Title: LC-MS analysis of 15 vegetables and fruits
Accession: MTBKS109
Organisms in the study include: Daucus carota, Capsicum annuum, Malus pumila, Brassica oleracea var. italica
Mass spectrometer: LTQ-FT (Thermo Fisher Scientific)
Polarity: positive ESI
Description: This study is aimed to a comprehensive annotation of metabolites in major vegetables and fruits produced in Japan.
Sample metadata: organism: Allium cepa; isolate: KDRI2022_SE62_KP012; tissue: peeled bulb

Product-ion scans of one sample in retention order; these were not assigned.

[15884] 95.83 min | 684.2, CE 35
666.2 / 3%; 665.3 / 3%; 625.4 / 2%; 429.0 / 100%; 358.5 / 3%; 355.1 / 17%; 341.1 / 59%; 325.1 / 10%; 281.0 / 4%; 267.0 / 5%; 250.9 / 4%; 221.2 / 3%; 207.0 / 2%

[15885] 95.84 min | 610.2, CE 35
592.6 / 2%; 577.0 / 4%; 370.9 / 4%; 355.1 / 100%; 281.1 / 11%; 267.0 / 22%; 221.1 / 4%

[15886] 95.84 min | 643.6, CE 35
643.5 / 12%; 626.8 / 10%; 625.4 / 47%; 624.8 / 6%; 616.7 / 6%; 601.6 / 9%; 599.5 / 7%; 593.6 / 7%; 585.7 / 6%; 579.9 / 9%; 575.7 / 8%; 574.6 / 7%; 552.7 / 9%; 529.2 / 6%; 521.2 / 11%; 495.4 / 16%; 392.4 / 17%; 355.1 / 6%; 337.4 / 10%; 336.4 / 69%; 335.4 / 100%; 334.2 / 9%

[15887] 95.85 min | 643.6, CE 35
626.3 / 85%; 617.6 / 15%; 614.2 / 19%; 608.2 / 17%; 595.2 / 42%; 583.3 / 14%; 568.7 / 16%; 524.5 / 16%; 503.5 / 14%; 495.3 / 15%; 485.2 / 14%; 471.6 / 13%; 446.9 / 23%; 429.0 / 14%; 408.3 / 17%; 371.2 / 31%; 338.3 / 15%; 337.5 / 73%; 336.4 / 100%; 335.4 / 97%; 307.3 / 28%; 208.2 / 17%

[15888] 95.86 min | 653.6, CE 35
635.5 / 100%; 609.5 / 5%; 565.6 / 4%; 523.3 / 5%; 519.4 / 4%; 500.6 / 4%; 471.4 / 8%; 465.4 / 5%; 443.0 / 6%; 439.2 / 13%; 403.3 / 13%; 401.2 / 10%; 389.3 / 9%; 387.0 / 5%; 383.5 / 24%; 357.3 / 4%; 353.0 / 4%; 247.3 / 5%; 233.0 / 4%; 220.8 / 4%; 215.2 / 6%; 200.9 / 4%

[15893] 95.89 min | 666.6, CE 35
649.8 / 40%; 648.5 / 100%; 630.7 / 16%; 625.0 / 19%; 620.2 / 37%; 617.4 / 26%; 610.3 / 93%; 609.2 / 35%; 605.0 / 21%; 603.2 / 22%; 599.5 / 33%; 591.0 / 27%; 581.2 / 17%; 554.5 / 27%; 553.4 / 27%; 542.3 / 20%; 525.5 / 16%; 505.4 / 15%; 492.9 / 23%; 478.2 / 15%; 399.1 / 34%; 357.1 / 15%

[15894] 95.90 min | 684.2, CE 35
444.9 / 4%; 429.1 / 100%; 401.2 / 2%; 358.6 / 6%; 355.1 / 16%; 341.0 / 50%; 325.0 / 11%; 281.0 / 6%; 267.0 / 4%; 221.1 / 3%

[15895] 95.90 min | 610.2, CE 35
591.4 / 3%; 576.9 / 2%; 415.0 / 2%; 370.8 / 6%; 355.0 / 100%; 284.8 / 2%; 281.1 / 13%; 267.0 / 26%; 250.9 / 3%; 221.1 / 8%

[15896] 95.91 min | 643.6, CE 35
626.6 / 6%; 625.5 / 18%; 602.0 / 5%; 600.6 / 3%; 599.8 / 5%; 585.5 / 6%; 583.2 / 3%; 580.0 / 6%; 567.5 / 5%; 558.3 / 5%; 543.1 / 4%; 403.4 / 4%; 381.8 / 5%; 355.6 / 6%; 336.5 / 33%; 335.5 / 100%; 317.1 / 9%; 308.2 / 5%; 307.4 / 6%; 303.0 / 4%; 299.2 / 3%; 250.8 / 4%

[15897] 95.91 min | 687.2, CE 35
669.1 / 21%; 525.7 / 7%; 432.0 / 54%; 431.0 / 100%; 430.0 / 54%; 428.9 / 24%; 360.8 / 5%; 359.9 / 6%; 358.2 / 9%; 357.1 / 13%; 356.0 / 12%; 355.0 / 11%; 344.2 / 21%; 343.1 / 32%; 342.1 / 43%; 341.0 / 29%; 327.1 / 5%; 325.0 / 5%; 268.1 / 5%; 267.0 / 8%; 251.9 / 8%; 209.1 / 5%

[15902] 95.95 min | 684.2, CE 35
666.0 / 2%; 429.1 / 100%; 355.1 / 16%; 341.1 / 54%; 325.0 / 7%; 281.2 / 3%; 251.0 / 2%

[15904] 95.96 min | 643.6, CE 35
643.5 / 3%; 626.1 / 5%; 625.2 / 16%; 611.7 / 5%; 597.0 / 6%; 573.0 / 3%; 569.3 / 3%; 567.2 / 3%; 539.9 / 4%; 495.7 / 5%; 461.4 / 3%; 390.2 / 3%; 374.8 / 3%; 371.4 / 3%; 339.2 / 3%; 337.2 / 5%; 336.5 / 39%; 335.4 / 100%; 320.8 / 4%; 308.4 / 6%; 237.3 / 6%; 186.1 / 4%

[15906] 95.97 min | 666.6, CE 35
650.3 / 58%; 649.3 / 100%; 635.2 / 23%; 631.4 / 20%; 625.5 / 13%; 621.0 / 47%; 604.0 / 25%; 593.3 / 22%; 573.8 / 27%; 535.4 / 15%; 513.1 / 14%; 488.2 / 17%; 451.3 / 22%; 447.4 / 19%; 440.2 / 29%; 439.4 / 28%; 429.0 / 26%; 399.4 / 15%; 377.3 / 16%; 331.3 / 12%; 287.2 / 12%; 279.3 / 19%

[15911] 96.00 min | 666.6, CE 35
649.4 / 67%; 648.0 / 71%; 619.2 / 33%; 617.5 / 88%; 610.3 / 63%; 608.1 / 34%; 606.5 / 28%; 603.5 / 27%; 599.6 / 27%; 597.6 / 30%; 595.5 / 36%; 577.1 / 100%; 573.8 / 31%; 542.4 / 36%; 531.4 / 29%; 525.0 / 38%; 509.7 / 34%; 497.1 / 26%; 406.2 / 40%; 342.9 / 34%; 334.3 / 35%; 222.9 / 28%

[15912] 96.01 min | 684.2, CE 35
667.4 / 4%; 626.4 / 2%; 430.0 / 86%; 429.0 / 100%; 389.4 / 2%; 359.6 / 3%; 358.5 / 9%; 356.1 / 17%; 355.0 / 17%; 342.1 / 34%; 341.0 / 63%; 325.9 / 3%; 325.1 / 8%; 281.0 / 3%; 268.1 / 2%; 267.0 / 5%; 251.0 / 5%; 248.9 / 2%; 221.0 / 3%

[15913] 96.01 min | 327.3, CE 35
310.2 / 100%; 296.9 / 3%; 292.3 / 3%; 282.2 / 7%; 250.2 / 6%; 228.1 / 2%; 227.0 / 2%; 214.1 / 4%; 213.0 / 2%; 155.0 / 2%; 129.0 / 3%; 97.0 / 2%

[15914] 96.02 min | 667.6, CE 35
649.7 / 100%; 649.0 / 92%; 625.5 / 25%; 621.3 / 33%; 607.2 / 39%; 593.9 / 32%; 559.4 / 90%; 537.6 / 30%; 481.3 / 27%; 477.1 / 37%; 461.3 / 32%; 433.3 / 30%; 429.1 / 71%; 421.2 / 27%; 401.3 / 33%; 399.0 / 29%; 359.0 / 27%; 341.2 / 28%; 313.1 / 38%; 311.0 / 53%; 221.0 / 25%; 196.9 / 36%

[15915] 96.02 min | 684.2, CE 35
668.6 / 6%; 667.4 / 11%; 626.5 / 3%; 431.1 / 100%; 430.1 / 77%; 429.0 / 58%; 414.7 / 3%; 381.3 / 3%; 358.8 / 8%; 357.1 / 22%; 356.3 / 11%; 355.0 / 27%; 343.1 / 38%; 341.9 / 31%; 341.0 / 43%; 327.1 / 4%; 324.9 / 7%; 282.3 / 5%; 280.8 / 3%; 267.9 / 3%; 267.0 / 4%; 250.9 / 7%

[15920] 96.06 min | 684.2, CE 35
666.5 / 3%; 648.5 / 2%; 625.5 / 3%; 446.1 / 3%; 445.1 / 3%; 430.1 / 62%; 428.9 / 100%; 359.8 / 3%; 358.8 / 3%; 356.1 / 11%; 355.0 / 18%; 342.0 / 38%; 341.0 / 43%; 326.0 / 5%; 325.0 / 10%; 281.1 / 3%; 268.0 / 4%; 267.2 / 3%; 221.1 / 3%

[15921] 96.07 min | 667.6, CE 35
649.4 / 100%; 631.7 / 41%; 625.7 / 23%; 618.0 / 29%; 609.5 / 23%; 603.1 / 25%; 600.6 / 32%; 555.8 / 25%; 551.3 / 25%; 503.5 / 44%; 479.5 / 34%; 469.3 / 24%; 464.2 / 21%; 439.5 / 27%; 429.1 / 36%; 422.4 / 25%; 407.5 / 20%; 399.2 / 43%; 389.3 / 42%; 355.1 / 36%; 269.2 / 25%; 267.1 / 22%

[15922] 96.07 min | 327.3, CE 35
310.2 / 100%; 292.2 / 5%; 282.2 / 9%; 250.3 / 6%; 228.1 / 4%; 227.1 / 2%; 214.1 / 5%; 213.1 / 2%; 200.1 / 3%; 170.1 / 3%; 155.9 / 2%; 144.0 / 3%; 143.0 / 2%; 130.0 / 3%; 128.9 / 3%; 111.0 / 3%

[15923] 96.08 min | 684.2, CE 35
667.8 / 9%; 655.3 / 3%; 649.4 / 8%; 586.3 / 3%; 446.4 / 3%; 431.0 / 100%; 430.1 / 83%; 429.1 / 80%; 358.6 / 5%; 357.0 / 8%; 356.0 / 17%; 355.0 / 20%; 343.1 / 48%; 342.1 / 28%; 341.0 / 62%; 327.0 / 6%; 326.1 / 6%; 324.8 / 12%; 281.0 / 7%; 267.1 / 3%; 251.1 / 6%; 221.1 / 6%

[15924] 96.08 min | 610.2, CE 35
594.4 / 8%; 579.0 / 12%; 575.6 / 3%; 551.1 / 3%; 417.1 / 5%; 373.1 / 4%; 371.0 / 3%; 357.1 / 100%; 356.0 / 33%; 355.1 / 38%; 305.2 / 10%; 286.9 / 4%; 283.2 / 10%; 281.1 / 6%; 269.0 / 15%; 268.1 / 6%; 267.1 / 12%; 265.0 / 3%; 251.0 / 3%; 222.9 / 4%; 222.1 / 3%; 221.1 / 6%

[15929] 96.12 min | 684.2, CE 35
667.2 / 4%; 666.6 / 4%; 625.4 / 3%; 611.4 / 2%; 488.5 / 2%; 445.1 / 3%; 430.0 / 77%; 429.0 / 100%; 358.6 / 5%; 356.1 / 13%; 355.0 / 14%; 342.1 / 41%; 341.0 / 59%; 326.1 / 4%; 325.1 / 6%; 282.1 / 2%; 281.1 / 3%; 267.0 / 3%; 250.9 / 4%; 221.0 / 3%; 206.8 / 3%

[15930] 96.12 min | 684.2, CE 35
668.3 / 4%; 667.4 / 9%; 650.7 / 4%; 489.8 / 4%; 445.8 / 5%; 430.9 / 100%; 430.0 / 75%; 429.0 / 66%; 360.6 / 5%; 357.1 / 10%; 356.1 / 13%; 355.1 / 18%; 343.0 / 34%; 342.0 / 25%; 341.0 / 45%; 327.1 / 8%; 325.9 / 5%; 324.9 / 4%; 295.1 / 4%; 282.5 / 3%; 250.8 / 4%; 239.6 / 3%

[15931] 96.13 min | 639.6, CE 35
623.3 / 5%; 622.4 / 7%; 621.5 / 90%; 620.8 / 12%; 611.5 / 21%; 593.4 / 10%; 590.5 / 5%; 558.7 / 6%; 554.4 / 5%; 509.6 / 5%; 491.3 / 9%; 467.0 / 11%; 407.0 / 33%; 389.2 / 100%; 387.4 / 22%; 381.3 / 6%; 371.3 / 23%; 369.3 / 16%; 335.7 / 5%; 274.2 / 5%; 190.9 / 6%; 189.1 / 6%

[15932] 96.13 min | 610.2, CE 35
593.3 / 8%; 592.6 / 3%; 577.9 / 3%; 561.6 / 4%; 415.9 / 2%; 414.8 / 4%; 387.3 / 2%; 372.0 / 8%; 356.0 / 100%; 355.1 / 81%; 285.8 / 2%; 284.9 / 4%; 282.0 / 7%; 281.1 / 8%; 268.0 / 14%; 266.9 / 24%; 222.0 / 4%; 221.0 / 9%

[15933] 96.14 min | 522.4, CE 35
504.5 / 100%; 503.9 / 4%; 298.4 / 3%; 296.4 / 2%; 271.5 / 2%; 270.5 / 3%; 184.0 / 32%

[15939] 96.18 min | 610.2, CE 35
593.3 / 4%; 592.6 / 6%; 577.9 / 9%; 576.0 / 2%; 569.7 / 2%; 550.6 / 2%; 509.4 / 2%; 489.9 / 3%; 372.1 / 7%; 370.9 / 3%; 356.1 / 100%; 355.1 / 81%; 282.2 / 9%; 281.2 / 10%; 268.1 / 11%; 267.0 / 28%; 222.2 / 3%; 221.1 / 10%

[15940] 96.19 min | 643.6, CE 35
626.3 / 80%; 624.9 / 13%; 610.3 / 14%; 595.2 / 36%; 593.2 / 29%; 584.2 / 14%; 563.1 / 10%; 559.4 / 18%; 539.5 / 11%; 523.1 / 9%; 503.4 / 16%; 459.0 / 28%; 449.2 / 18%; 414.2 / 10%; 396.9 / 10%; 371.2 / 21%; 351.4 / 12%; 337.4 / 71%; 336.3 / 78%; 335.3 / 100%; 309.4 / 13%; 237.1 / 10%

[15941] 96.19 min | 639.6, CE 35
622.3 / 11%; 621.4 / 88%; 611.5 / 21%; 603.6 / 6%; 597.1 / 7%; 593.5 / 9%; 590.6 / 10%; 565.3 / 8%; 548.4 / 7%; 447.3 / 7%; 407.3 / 13%; 406.6 / 46%; 403.3 / 7%; 391.1 / 12%; 389.3 / 100%; 387.3 / 38%; 371.1 / 14%; 332.8 / 8%; 301.4 / 11%; 281.2 / 7%; 229.2 / 12%; 200.5 / 7%

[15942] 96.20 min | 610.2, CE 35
594.6 / 16%; 593.7 / 9%; 578.9 / 4%; 575.9 / 3%; 491.2 / 3%; 417.1 / 3%; 373.1 / 3%; 372.2 / 4%; 370.9 / 6%; 357.1 / 100%; 356.0 / 41%; 355.0 / 61%; 305.5 / 3%; 286.8 / 5%; 283.0 / 8%; 282.0 / 7%; 281.1 / 9%; 269.0 / 20%; 267.9 / 10%; 266.9 / 17%; 223.0 / 4%; 221.1 / 6%

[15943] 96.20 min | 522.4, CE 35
504.4 / 100%; 491.5 / 2%; 464.4 / 2%; 184.0 / 31%

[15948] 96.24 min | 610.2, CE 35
592.3 / 2%; 591.4 / 3%; 576.9 / 2%; 371.0 / 5%; 355.1 / 100%; 284.9 / 2%; 281.0 / 14%; 267.0 / 22%; 265.2 / 2%; 221.0 / 6%

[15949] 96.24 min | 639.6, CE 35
621.4 / 100%; 611.6 / 31%; 607.5 / 7%; 598.2 / 6%; 593.2 / 7%; 590.2 / 8%; 565.5 / 5%; 562.4 / 7%; 551.3 / 14%; 495.4 / 6%; 493.7 / 10%; 449.1 / 11%; 407.0 / 44%; 389.3 / 95%; 388.6 / 19%; 387.2 / 26%; 371.3 / 33%; 369.2 / 17%; 359.3 / 6%; 233.0 / 5%; 219.1 / 5%; 205.1 / 7%

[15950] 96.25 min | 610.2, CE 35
593.4 / 4%; 592.5 / 5%; 579.6 / 3%; 577.9 / 9%; 561.2 / 2%; 551.1 / 2%; 543.3 / 4%; 537.1 / 4%; 415.8 / 3%; 371.9 / 8%; 371.0 / 5%; 356.1 / 100%; 355.0 / 81%; 282.1 / 10%; 281.1 / 13%; 270.1 / 2%; 268.0 / 12%; 267.0 / 23%; 222.0 / 4%; 221.0 / 5%

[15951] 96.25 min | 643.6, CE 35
627.4 / 38%; 626.3 / 84%; 609.0 / 16%; 595.1 / 34%; 585.2 / 21%; 581.0 / 29%; 523.2 / 28%; 505.4 / 23%; 487.2 / 17%; 476.6 / 27%; 459.2 / 77%; 419.1 / 44%; 413.0 / 16%; 393.3 / 20%; 361.6 / 19%; 337.5 / 30%; 336.5 / 100%; 335.4 / 97%; 311.9 / 22%; 309.3 / 16%; 307.5 / 15%; 251.1 / 19%

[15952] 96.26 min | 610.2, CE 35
595.2 / 4%; 594.3 / 12%; 593.2 / 4%; 503.6 / 3%; 479.7 / 4%; 416.9 / 4%; 416.0 / 3%; 415.0 / 4%; 373.0 / 6%; 371.0 / 3%; 357.1 / 100%; 356.1 / 42%; 355.2 / 46%; 354.3 / 4%; 305.3 / 8%; 283.0 / 11%; 282.0 / 6%; 281.1 / 5%; 269.1 / 8%; 267.9 / 4%; 266.9 / 16%; 221.1 / 5%

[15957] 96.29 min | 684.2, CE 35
444.9 / 3%; 429.1 / 100%; 358.7 / 5%; 355.0 / 16%; 341.0 / 55%; 325.1 / 6%; 281.1 / 2%; 267.1 / 4%; 221.1 / 4%

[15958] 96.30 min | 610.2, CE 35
576.9 / 2%; 489.1 / 2%; 415.0 / 3%; 371.0 / 6%; 355.1 / 100%; 281.1 / 10%; 267.1 / 20%; 249.1 / 2%; 221.0 / 4%

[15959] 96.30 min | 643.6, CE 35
636.3 / 6%; 625.3 / 25%; 624.4 / 5%; 607.4 / 6%; 600.9 / 4%; 581.7 / 5%; 566.3 / 5%; 560.2 / 4%; 523.5 / 4%; 511.1 / 4%; 477.1 / 6%; 446.1 / 11%; 423.3 / 4%; 399.4 / 6%; 395.5 / 5%; 356.1 / 15%; 337.4 / 4%; 336.5 / 45%; 335.3 / 100%; 309.7 / 7%; 308.4 / 6%; 298.9 / 4%

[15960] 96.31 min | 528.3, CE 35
510.1 / 3%; 497.2 / 100%; 249.0 / 2%

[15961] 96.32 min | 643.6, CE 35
627.2 / 68%; 626.1 / 67%; 609.0 / 15%; 598.4 / 11%; 584.9 / 10%; 583.4 / 11%; 577.2 / 13%; 537.4 / 19%; 520.9 / 13%; 503.6 / 15%; 459.2 / 100%; 419.4 / 12%; 393.2 / 10%; 385.2 / 11%; 383.1 / 14%; 372.6 / 14%; 337.5 / 27%; 336.4 / 81%; 335.5 / 62%; 308.5 / 17%; 307.3 / 17%; 263.2 / 10%

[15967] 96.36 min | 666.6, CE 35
649.5 / 39%; 648.5 / 100%; 634.5 / 40%; 631.3 / 23%; 621.9 / 17%; 620.5 / 9%; 617.0 / 15%; 608.4 / 10%; 607.5 / 11%; 606.5 / 18%; 602.6 / 21%; 536.0 / 10%; 525.6 / 29%; 487.7 / 15%; 450.2 / 13%; 394.0 / 10%; 388.0 / 10%; 356.2 / 11%; 341.1 / 12%; 333.6 / 24%; 326.4 / 11%; 303.1 / 11%

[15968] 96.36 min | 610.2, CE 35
592.1 / 2%; 576.7 / 3%; 415.1 / 2%; 370.9 / 4%; 355.1 / 100%; 281.1 / 12%; 267.0 / 19%; 221.0 / 8%

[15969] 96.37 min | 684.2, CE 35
665.7 / 3%; 444.8 / 3%; 429.0 / 100%; 358.5 / 8%; 355.1 / 20%; 341.1 / 60%; 325.0 / 8%; 281.1 / 4%; 267.0 / 5%; 250.9 / 3%; 221.0 / 3%; 207.1 / 2%

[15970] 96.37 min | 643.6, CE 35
643.8 / 3%; 626.2 / 13%; 625.4 / 10%; 612.4 / 3%; 607.9 / 2%; 602.1 / 2%; 598.1 / 4%; 597.0 / 3%; 555.6 / 3%; 397.2 / 3%; 372.5 / 2%; 370.9 / 6%; 337.7 / 2%; 336.4 / 18%; 335.4 / 100%; 308.1 / 6%; 301.4 / 3%; 285.1 / 4%

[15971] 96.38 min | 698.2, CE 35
681.0 / 21%; 680.2 / 39%; 679.4 / 100%; 666.3 / 38%; 665.4 / 36%; 652.5 / 20%; 651.8 / 27%; 638.4 / 20%; 636.5 / 20%; 630.8 / 31%; 623.3 / 20%; 567.4 / 22%; 501.1 / 37%; 475.2 / 59%; 463.4 / 24%; 430.5 / 18%; 429.1 / 39%; 383.3 / 26%; 367.1 / 28%; 345.3 / 18%; 341.0 / 29%; 305.0 / 43%

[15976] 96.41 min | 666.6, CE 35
649.2 / 47%; 648.3 / 100%; 637.2 / 18%; 635.4 / 22%; 623.4 / 24%; 620.4 / 54%; 617.5 / 50%; 616.9 / 17%; 613.3 / 15%; 610.5 / 21%; 609.5 / 15%; 602.3 / 17%; 575.9 / 32%; 564.4 / 17%; 554.4 / 32%; 548.1 / 20%; 529.6 / 17%; 517.6 / 15%; 386.9 / 14%; 367.2 / 20%; 365.4 / 17%; 325.7 / 18%

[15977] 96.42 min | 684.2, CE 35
429.0 / 100%; 358.6 / 5%; 355.1 / 15%; 341.1 / 48%; 325.1 / 3%; 295.0 / 2%; 281.1 / 3%; 267.1 / 4%; 250.9 / 2%; 221.0 / 2%

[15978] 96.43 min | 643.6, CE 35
643.5 / 4%; 625.5 / 11%; 607.5 / 5%; 597.0 / 4%; 595.5 / 3%; 589.3 / 4%; 583.4 / 12%; 565.3 / 6%; 541.4 / 2%; 489.7 / 3%; 482.8 / 7%; 435.2 / 2%; 405.1 / 4%; 371.9 / 6%; 355.1 / 13%; 340.9 / 5%; 337.3 / 3%; 336.4 / 35%; 335.4 / 100%; 333.4 / 4%; 312.2 / 3%; 308.4 / 8%

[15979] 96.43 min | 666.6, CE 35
650.6 / 89%; 649.5 / 100%; 639.7 / 34%; 633.3 / 34%; 631.3 / 45%; 623.6 / 30%; 618.9 / 79%; 617.8 / 31%; 607.4 / 53%; 603.0 / 30%; 600.7 / 26%; 593.7 / 30%; 514.7 / 42%; 500.1 / 26%; 428.9 / 90%; 420.3 / 29%; 417.6 / 46%; 395.2 / 42%; 341.0 / 33%; 327.1 / 41%; 325.0 / 37%; 309.2 / 65%

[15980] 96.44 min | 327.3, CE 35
310.2 / 100%; 297.0 / 4%; 292.2 / 6%; 282.2 / 6%; 250.2 / 6%; 249.2 / 3%; 227.9 / 5%; 214.1 / 3%; 213.1 / 2%; 156.0 / 3%; 155.0 / 2%; 144.0 / 2%; 142.8 / 2%; 129.0 / 3%

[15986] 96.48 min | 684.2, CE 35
666.5 / 6%; 635.2 / 3%; 625.5 / 2%; 445.0 / 3%; 430.0 / 81%; 429.0 / 100%; 359.7 / 3%; 358.8 / 6%; 358.0 / 4%; 356.0 / 11%; 355.1 / 17%; 342.1 / 38%; 341.0 / 50%; 326.0 / 7%; 325.0 / 10%; 281.2 / 5%; 280.5 / 2%; 267.9 / 3%; 267.0 / 8%; 251.0 / 4%; 222.9 / 3%; 221.0 / 2%

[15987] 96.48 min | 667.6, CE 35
649.2 / 100%; 631.3 / 21%; 625.6 / 16%; 621.2 / 27%; 610.8 / 9%; 607.8 / 12%; 607.2 / 9%; 595.8 / 22%; 581.2 / 16%; 579.4 / 9%; 575.5 / 12%; 546.9 / 10%; 475.4 / 11%; 439.3 / 13%; 433.5 / 15%; 428.9 / 47%; 417.5 / 16%; 415.4 / 13%; 395.5 / 15%; 393.9 / 10%; 389.3 / 15%; 341.4 / 16%

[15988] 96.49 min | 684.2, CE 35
668.4 / 4%; 667.4 / 9%; 611.4 / 5%; 446.1 / 7%; 431.0 / 100%; 430.0 / 70%; 428.9 / 83%; 359.8 / 6%; 357.1 / 14%; 356.1 / 9%; 355.1 / 17%; 343.1 / 56%; 342.0 / 39%; 341.1 / 50%; 327.1 / 5%; 325.1 / 6%; 281.1 / 5%; 269.1 / 5%; 267.0 / 5%; 251.1 / 10%; 250.5 / 4%; 221.1 / 6%

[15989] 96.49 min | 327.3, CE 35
310.2 / 100%; 300.2 / 2%; 297.2 / 3%; 296.6 / 3%; 292.1 / 3%; 282.2 / 9%; 250.2 / 8%; 249.0 / 4%; 228.1 / 2%; 214.1 / 4%; 213.3 / 3%; 212.5 / 2%; 156.1 / 2%; 155.1 / 2%; 144.0 / 2%; 143.0 / 2%; 130.0 / 4%; 129.0 / 4%; 96.9 / 2%

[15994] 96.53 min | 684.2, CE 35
666.5 / 8%; 625.7 / 4%; 445.8 / 3%; 445.0 / 6%; 430.1 / 100%; 429.0 / 98%; 359.6 / 5%; 358.6 / 8%; 356.1 / 9%; 355.0 / 16%; 342.1 / 41%; 341.0 / 59%; 326.0 / 4%; 325.1 / 8%; 282.1 / 4%; 281.1 / 5%; 268.0 / 3%; 266.8 / 9%; 252.0 / 2%; 250.9 / 5%; 221.1 / 3%; 207.1 / 3%

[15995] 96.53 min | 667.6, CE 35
650.2 / 50%; 649.2 / 100%; 648.6 / 46%; 640.1 / 13%; 631.3 / 18%; 626.5 / 12%; 623.3 / 23%; 604.3 / 22%; 602.9 / 13%; 593.2 / 25%; 561.4 / 22%; 545.7 / 24%; 512.6 / 12%; 497.4 / 19%; 477.0 / 19%; 449.1 / 17%; 429.1 / 63%; 419.3 / 24%; 395.3 / 14%; 348.4 / 12%; 329.0 / 17%; 325.2 / 16%

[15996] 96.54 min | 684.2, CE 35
667.2 / 5%; 626.5 / 6%; 447.1 / 5%; 431.1 / 100%; 430.1 / 77%; 428.9 / 74%; 360.6 / 4%; 359.7 / 7%; 358.6 / 5%; 357.1 / 19%; 356.2 / 12%; 355.0 / 11%; 345.2 / 3%; 343.1 / 58%; 342.1 / 23%; 341.0 / 49%; 326.9 / 6%; 325.1 / 8%; 268.9 / 3%; 266.9 / 4%; 264.9 / 4%; 221.0 / 4%
